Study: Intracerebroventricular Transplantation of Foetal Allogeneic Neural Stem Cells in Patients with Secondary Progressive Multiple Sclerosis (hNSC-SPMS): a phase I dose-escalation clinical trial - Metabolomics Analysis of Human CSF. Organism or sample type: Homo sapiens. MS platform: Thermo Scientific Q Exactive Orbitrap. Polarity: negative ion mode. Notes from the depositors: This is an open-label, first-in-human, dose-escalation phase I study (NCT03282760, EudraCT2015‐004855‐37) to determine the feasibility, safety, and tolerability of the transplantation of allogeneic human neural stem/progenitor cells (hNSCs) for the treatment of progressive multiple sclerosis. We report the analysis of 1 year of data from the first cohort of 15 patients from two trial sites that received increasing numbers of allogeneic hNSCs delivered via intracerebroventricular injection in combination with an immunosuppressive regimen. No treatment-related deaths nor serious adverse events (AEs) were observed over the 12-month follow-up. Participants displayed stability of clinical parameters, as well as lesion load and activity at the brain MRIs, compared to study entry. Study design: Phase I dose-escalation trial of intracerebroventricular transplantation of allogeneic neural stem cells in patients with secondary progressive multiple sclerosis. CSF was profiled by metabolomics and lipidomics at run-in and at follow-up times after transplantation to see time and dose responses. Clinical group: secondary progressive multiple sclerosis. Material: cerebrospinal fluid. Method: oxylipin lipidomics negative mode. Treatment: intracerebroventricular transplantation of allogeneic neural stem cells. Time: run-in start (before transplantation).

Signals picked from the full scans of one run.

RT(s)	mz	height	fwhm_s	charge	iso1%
236	562.9975	3.7e4	3	-	-
236	303.0201	2.6e4	2	-	-
236	509.0096	2.3e4	2	-	-
236	283.9942	2.2e4	4	-	-
237	527.0207	2.3e5	2	1	48
237	271.1917	1.2e5	3	1	14
237	266.1036	9.5e4	2	-	-
237	436.9703	7.0e4	2	1	32
237	487.1026	3.7e4	2	-	-
237	573.0267	2.3e4	2	-	-
237	564.9951	2.3e4	1	-	-
237	320.1902	5.4e4	3	-	-
237	222.6837	2.7e4	5	-	-
238	507.2237	1.4e5	2	1	29
238	358.9935	4.1e4	7	-	-
238	529.2058	2.7e4	2	-	-
238	307.1912	1.0e5	3	1	20
238	269.2124	1.7e5	126	1	24
238	291.0161	1.5e5	2	-	-
238	233.0281	1.0e5	2	-	-
238	421.0303	9.5e4	2	1	26
238	391.2704	6.0e4	8	1	24
238	439.0537	5.3e4	2	1	36
238	487.9939	2.6e4	2	-	-
239	285.2073	2.5e5	3	1	14
240	284.9744	4.0e4	2	-	-
240	341.1792	2.5e4	3	-	-
240	249.9781	7.5e4	9	-	-
240	389.2549	2.2e4	4	-	-
241	414.3228	7.1e4	4	1	39
241	323.1861	3.8e4	3	-	-
241	345.0684	1.4e5	2	-	-
241	447.3117	1.0e5	3	1	35
241	226.0067	5.9e4	3	-	-
241	501.0515	5.7e4	2	-	-
241	367.0142	5.3e4	3	-	-
241	257.2123	5.0e4	6	-	-
241	511.0805	3.2e4	2	-	-
241	300.0253	3.0e5	3	-	-
241	301.0233	2.3e5	2	-	-
241	239.0230	1.3e5	2	-	-
241	687.3180	1.2e5	4	1	51
241	282.9945	1.1e5	2	-	-
241	407.2653	7.0e4	3	-	-
241	403.1103	6.0e4	3	-	-
241	277.1444	5.8e4	4	-	-
241	458.9684	4.7e4	2	-	-
241	459.0021	4.5e4	4	-	-
241	412.0066	3.5e4	2	-	-
241	493.0697	3.4e4	4	-	-
241	325.2383	3.4e4	3	-	-
241	127.0372	2.8e4	28	-	-
241	452.9706	2.4e4	3	-	-
241	283.1377	2.4e4	4	-	-
242	224.0316	2.7e5	2	-	-
242	381.0536	1.8e5	3	1	35
242	413.0030	1.4e5	4	1	30
242	264.9834	7.2e4	2	-	-
242	132.8667	6.3e4	2	-	-
242	225.1105	6.1e4	2	-	-
242	343.0528	5.5e4	2	-	-
242	151.0502	5.1e4	55	-	-
242	455.9691	3.8e4	2	-	-
242	474.9635	3.3e4	2	-	-
242	151.0784	3.2e4	2	-	-
242	152.0707	2.9e4	3	-	-
242	239.1651	2.5e4	9	-	-
242	193.0977	2.3e4	8	-	-
242	744.1405	2.3e4	4	-	-
242	420.9974	2.3e4	3	-	-
242	301.0406	2.8e5	2	1	9
242	316.0576	2.4e5	3	-	-
242	680.0759	2.2e5	2	1	53
242	558.0171	2.2e5	3	1	36
242	317.0545	1.5e5	3	-	-
242	133.0678	1.5e5	2	-	-
242	416.0016	9.0e4	2	-	-
242	159.0085	8.5e4	3	-	-
242	138.0260	8.2e4	3	-	-
242	281.0156	6.8e4	2	-	-
242	353.0491	6.3e4	2	-	-
242	157.1224	4.9e4	3	-	-
242	166.0864	4.7e4	33	-	-
242	341.0739	4.2e4	2	-	-
242	287.2225	3.3e4	6	-	-
242	202.1079	2.9e4	6	-	-
242	237.0435	2.5e4	3	-	-
242	142.0499	2.4e4	17	-	-
242	248.0798	2.2e4	17	-	-
242	173.0448	2.1e4	8	-	-
242	312.4972	2.7e5	3	1	15
242	297.5815	2.0e5	3	1	18
242	296.5099	1.3e5	3	-	-
242	451.0227	1.2e5	2	1	33
242	435.2960	1.2e5	2	-	-
242	313.4951	7.6e4	2	-	-
242	456.9681	6.3e4	2	-	-
242	455.9853	4.1e4	2	-	-
242	429.0477	3.9e4	3	-	-
242	403.0486	3.5e4	3	-	-
242	595.1208	3.5e4	4	-	-
242	472.0527	3.1e4	4	-	-
242	427.0321	3.1e4	3	-	-
242	402.9746	3.0e4	3	-	-
242	430.3171	2.9e4	4	-	-
242	153.0575	2.8e4	2	-	-
242	579.9992	2.5e4	3	-	-
242	295.1374	2.2e4	4	-	-
242	111.0551	2.1e4	20	-	-
243	458.0010	1.3e5	4	-	-
243	240.0637	1.2e5	6	-	-
243	380.2809	7.3e4	4	-	-
243	395.0040	5.1e4	2	-	-
243	525.0414	4.3e4	2	-	-
243	212.1288	2.6e4	11	-	-
243	312.5067	1.5e5	3	-	-
243	437.2907	8.8e4	2	1	29
243	296.5184	8.0e4	3	-	-
243	223.3751	6.0e4	3	-	-
243	459.2728	4.2e4	1	-	-
243	373.2600	3.1e4	1	-	-
243	163.0867	2.7e4	54	-	-
243	391.2854	6.8e4	2	1	22
243	316.9483	2.3e4	20	-	-
243	222.1244	2.3e4	19	-	-
244	449.0433	1.8e5	2	1	32
244	485.0200	5.8e4	2	-	-
244	222.6834	3.1e4	3	-	-
244	487.0173	2.4e4	4	-	-
244	495.0489	3.1e5	2	1	36
244	541.0367	3.1e4	2	-	-
244	238.6720	2.5e4	8	-	-
245	389.2552	2.4e4	4	-	-
246	277.1809	6.2e4	2	-	-
246	371.2441	5.4e4	2	-	-
246	315.1811	4.9e4	3	-	-
246	241.1192	2.1e4	19	-	-
246	215.1649	1.0e5	4	-	-
246	569.1715	7.4e4	2	1	26
246	302.0226	3.6e4	4	-	-
247	301.0233	3.0e5	4	-	-
247	431.0328	2.4e5	5	1	33
247	255.1602	1.4e5	3	1	19
247	419.0510	1.4e5	2	1	32
247	425.0536	1.4e5	4	1	31
247	315.0217	9.0e4	3	-	-
247	367.0141	4.7e4	3	-	-
247	323.1477	3.7e4	2	-	-
247	302.0054	2.3e4	4	-	-
247	747.3759	9.1e4	4	1	49
247	247.1702	6.4e4	2	-	-
247	285.2073	1.3e5	4	1	17
247	329.0736	4.4e4	4	-	-
247	307.1895	3.0e4	2	-	-
247	313.6582	2.6e4	3	-	-
248	391.2856	1.0e5	2	1	30
248	249.9781	7.1e4	20	-	-
248	525.0413	5.8e4	2	1	46
248	447.3118	2.8e4	3	-	-
248	434.9913	2.5e4	3	-	-
248	431.3178	6.4e4	3	1	29
248	477.3230	2.8e4	3	-	-
248	464.2372	2.2e4	20	-	-
249	412.3071	8.7e4	6	1	25
249	209.0123	7.3e4	2	-	-
249	229.1806	4.2e4	5	-	-
249	387.1341	2.8e4	2	-	-
249	405.1068	2.7e4	2	-	-
249	222.6835	2.1e4	3	-	-
249	475.3067	2.0e5	2	1	30
249	497.2889	1.2e5	2	1	36
249	277.1446	9.2e4	2	-	-
249	393.1511	7.5e4	2	-	-
249	311.0631	5.8e4	5	-	-
249	289.9369	4.8e4	20	-	-
249	465.2776	4.7e4	2	-	-
249	315.1345	3.8e4	2	-	-
249	127.0389	3.1e4	19	-	-
249	487.2601	2.4e4	2	-	-
249	375.1461	3.3e4	2	-	-
249	575.0703	3.1e4	3	-	-
249	199.1698	2.4e4	2	-	-
249	283.2282	2.3e4	19	-	-
250	323.1863	3.2e4	2	-	-
250	383.2229	2.1e4	2	-	-
250	387.2391	7.1e4	2	-	-
250	303.9887	4.9e4	20	-	-
250	499.0721	3.3e4	2	-	-
251	444.9915	3.1e5	2	1	32
251	513.0595	3.0e5	2	1	37
251	304.9645	2.0e5	2	-	-
251	423.0096	1.8e5	2	1	29
251	232.9245	9.0e4	2	-	-
251	557.0857	7.7e4	2	1	46
251	495.0491	7.1e4	3	1	40
251	512.9786	5.4e4	2	-	-
251	350.9699	4.9e4	2	-	-
251	627.0372	4.7e4	2	-	-
251	347.0115	4.7e4	2	-	-
251	507.0280	4.3e4	3	-	-
251	434.9626	4.2e4	2	-	-
251	305.9635	3.9e4	2	-	-
251	274.9719	3.6e4	2	-	-
251	628.0379	3.2e4	2	-	-
251	284.9744	3.2e4	2	-	-
251	530.0499	2.9e4	2	-	-
251	380.9969	2.4e4	2	-	-
251	581.0477	2.3e4	2	-	-
251	489.0175	2.3e4	2	-	-
251	146.9376	2.2e4	20	-	-
251	130.9825	2.1e4	20	-	-
251	313.1815	2.7e4	2	-	-
251	507.2238	5.1e4	2	-	-
252	271.2281	1.7e5	9	1	17
252	173.0298	2.2e4	43	-	-
252	382.2964	2.1e4	3	-	-
253	333.1368	2.2e5	3	1	18
253	323.1066	3.7e4	3	-	-
253	795.3760	3.4e4	3	1	55
253	391.2704	2.7e4	2	-	-
253	435.0822	7.1e4	3	1	33
253	292.9954	3.1e4	3	-	-
253	385.3075	2.6e4	2	-	-
253	301.0233	3.2e5	3	-	-
253	425.0536	2.3e5	3	1	29
253	479.1080	3.9e4	3	1	39
254	501.0692	1.3e5	6	1	38
254	283.0860	8.4e4	3	-	-
254	291.0161	7.3e4	3	-	-
254	233.0281	6.1e4	2	-	-
254	226.9867	5.8e4	3	-	-
254	222.6833	5.4e4	3	-	-
254	414.3228	4.4e4	5	1	29
254	302.0228	4.4e4	3	-	-
254	367.0140	3.9e4	3	-	-
254	439.0539	2.9e4	2	-	-
254	743.1401	2.6e4	20	-	-
254	350.0545	2.2e4	2	-	-
254	349.0554	1.1e5	2	-	-
254	351.0520	4.8e4	2	-	-
254	381.0538	2.5e4	3	-	-
254	223.3759	9.9e4	3	-	-
254	373.2130	3.7e4	2	-	-
254	202.9391	2.6e4	20	-	-
254	319.1226	2.5e4	7	-	-
255	383.2417	2.0e5	2	1	17
255	222.6788	7.1e4	3	-	-
255	351.2311	3.2e4	2	-	-
255	451.2295	3.1e4	2	-	-
255	298.1566	2.3e5	7	1	10
255	559.3854	7.7e4	4	1	38
255	243.1966	5.4e4	2	-	-
255	495.0488	4.9e4	3	1	37
255	355.1118	2.4e4	6	-	-
256	365.1405	8.0e4	7	1	22
256	284.9745	6.5e4	3	-	-
256	499.0723	2.4e5	6	1	38
256	463.0957	1.2e5	3	1	37
256	204.9398	2.8e4	20	-	-
256	445.0849	3.0e5	4	1	36
256	509.1006	1.5e5	2	1	34
256	313.2386	7.6e4	4	1	24
256	242.0377	6.2e4	3	-	-
256	553.1274	5.0e4	2	1	46
256	503.0668	2.6e4	4	-	-
256	389.2549	2.3e4	2	-	-
257	375.0248	1.2e5	5	1	29
257	409.0221	9.5e4	2	1	26
257	377.0389	3.7e4	2	-	-
257	441.0329	3.6e4	2	-	-
257	391.2704	2.4e4	2	-	-
258	527.0207	3.2e5	2	1	46
258	297.2436	2.7e5	3	1	17
258	436.9704	8.8e4	2	1	32
258	573.0263	8.5e4	2	1	35
258	562.9974	4.7e4	2	-	-
258	311.2229	4.3e4	3	-	-
258	171.1382	3.5e4	3	-	-
258	412.3071	3.5e4	3	-	-
258	595.0090	3.2e4	2	-	-
258	564.9949	3.0e4	2	-	-
258	167.0192	2.2e5	4	-	-
258	299.2230	4.4e4	3	-	-
258	359.0105	2.9e4	3	-	-
258	365.2310	2.8e4	2	-	-
258	195.0144	2.7e4	3	-	-
258	499.0205	2.3e4	2	-	-
258	168.0188	2.2e4	6	-	-
258	485.0199	5.2e4	3	1	44
259	307.0472	5.0e4	2	-	-
259	365.0347	3.9e4	3	-	-
259	364.2859	2.8e4	7	-	-
259	479.0173	2.5e4	3	-	-
259	433.0121	3.3e4	5	-	-
259	423.1929	2.3e4	20	-	-
260	300.0255	3.2e5	6	-	-
260	313.6573	9.2e4	3	1	28
260	416.0020	2.7e4	3	-	-
260	195.1134	2.6e4	20	-	-
260	479.1081	2.4e4	4	-	-
260	541.0363	2.1e4	2	-	-
260	301.0232	2.3e5	6	-	-
260	317.0714	1.6e5	3	-	-
260	627.1646	1.2e5	1	1	52
260	387.0971	9.3e4	2	-	-
260	269.0340	8.7e4	3	-	-
260	425.0536	8.2e4	6	1	34
260	415.3176	7.2e4	2	1	24
260	312.5057	6.7e4	2	-	-
260	403.1104	5.9e4	3	1	33
260	243.0355	5.3e4	3	-	-
260	381.0535	5.3e4	3	-	-
260	428.3015	4.6e4	3	-	-
260	525.0411	3.8e4	3	-	-
260	363.0768	3.7e4	2	-	-
260	519.1033	3.7e4	2	-	-
260	558.0175	3.6e4	3	1	46
260	292.9952	3.3e4	4	-	-
260	302.0228	2.6e4	5	-	-
260	353.0485	2.5e4	3	-	-
260	382.0535	2.4e4	2	-	-
261	517.0462	7.2e4	3	1	41
261	458.0011	3.8e4	3	-	-
261	413.0032	3.6e4	2	-	-
261	527.0754	3.2e4	3	-	-
261	415.0036	2.5e4	3	-	-
261	417.1255	2.4e4	1	-	-
261	417.0003	2.1e4	1	-	-
261	463.0593	1.3e5	3	1	37
261	459.0069	5.5e4	3	1	34
261	312.4969	5.3e4	3	-	-
261	437.0248	3.5e4	2	-	-
261	291.1607	3.3e4	4	-	-
261	318.9803	3.1e4	2	-	-
261	409.2726	1.2e5	2	1	23
261	299.2589	4.8e4	4	-	-
261	275.1143	2.6e4	3	-	-
262	521.0825	2.2e5	3	1	40
262	575.0701	8.3e4	2	1	42
262	373.1845	5.7e4	2	-	-
262	785.5066	3.4e4	2	-	-
262	567.0883	2.6e4	2	-	-
262	585.0987	9.8e4	3	1	43
262	456.3447	2.4e4	1	-	-
262	367.0141	2.4e4	2	-	-
262	629.1258	2.3e4	1	-	-
262	407.2570	1.4e5	1	1	28
262	435.2960	2.8e4	3	-	-
263	435.0820	1.8e5	2	1	32
263	633.0365	9.5e4	3	-	-
263	248.9603	5.3e4	29	-	-
264	133.9847	3.1e5	2	-	-
264	225.0072	3.0e5	8	-	-
264	137.0262	2.8e5	3	-	-
264	427.0670	2.3e5	3	1	26
264	153.0020	2.0e5	3	-	-
264	477.1286	1.7e5	2	1	43
264	358.0143	1.5e5	2	-	-
264	169.0156	1.5e5	3	-	-
264	233.0278	1.4e5	2	-	-
264	164.5871	1.3e5	2	-	-
264	212.0452	1.3e5	3	-	-
264	179.0190	1.3e5	2	-	-
264	195.0144	9.6e4	3	-	-
264	455.0721	7.8e4	4	-	-
264	358.9933	7.2e4	6	-	-
264	151.9873	6.7e4	3	-	-
264	136.0467	5.4e4	3	-	-
264	357.0135	3.1e5	2	-	-
264	166.2630	2.7e5	2	-	-
264	168.0189	2.2e5	2	-	-
264	165.8152	1.7e5	3	-	-
264	193.0351	1.5e5	2	-	-
264	123.0551	1.2e5	3	-	-
264	166.7748	1.2e5	3	-	-
264	159.9747	1.2e5	76	-	-
264	134.9924	9.9e4	2	-	-
264	132.9758	9.7e4	2	-	-
264	155.0815	9.0e4	6	-	-
264	141.0657	8.9e4	3	-	-
264	119.9606	7.8e4	3	-	-
264	157.0974	5.8e4	5	-	-
264	224.0315	1.7e5	9	-	-
264	487.0221	1.5e5	3	-	-
264	152.9670	1.4e5	3	-	-
264	409.0215	1.2e5	2	-	-
264	378.2762	1.1e5	8	-	-
264	505.0514	8.4e4	3	-	-
264	156.9800	7.9e4	5	-	-
264	165.4937	7.8e4	2	-	-
264	131.0702	7.5e4	62	-	-
264	393.1045	6.0e4	3	-	-
265	632.0358	1.7e5	3	-	-
265	103.0386	1.3e5	5	-	-
265	136.9719	1.0e5	3	-	-
265	532.0199	8.6e4	5	-	-
265	532.9864	7.1e4	4	-	-
265	107.0237	5.4e4	3	-	-
265	221.1542	2.0e5	2	-	-
265	127.0500	1.2e5	3	-	-
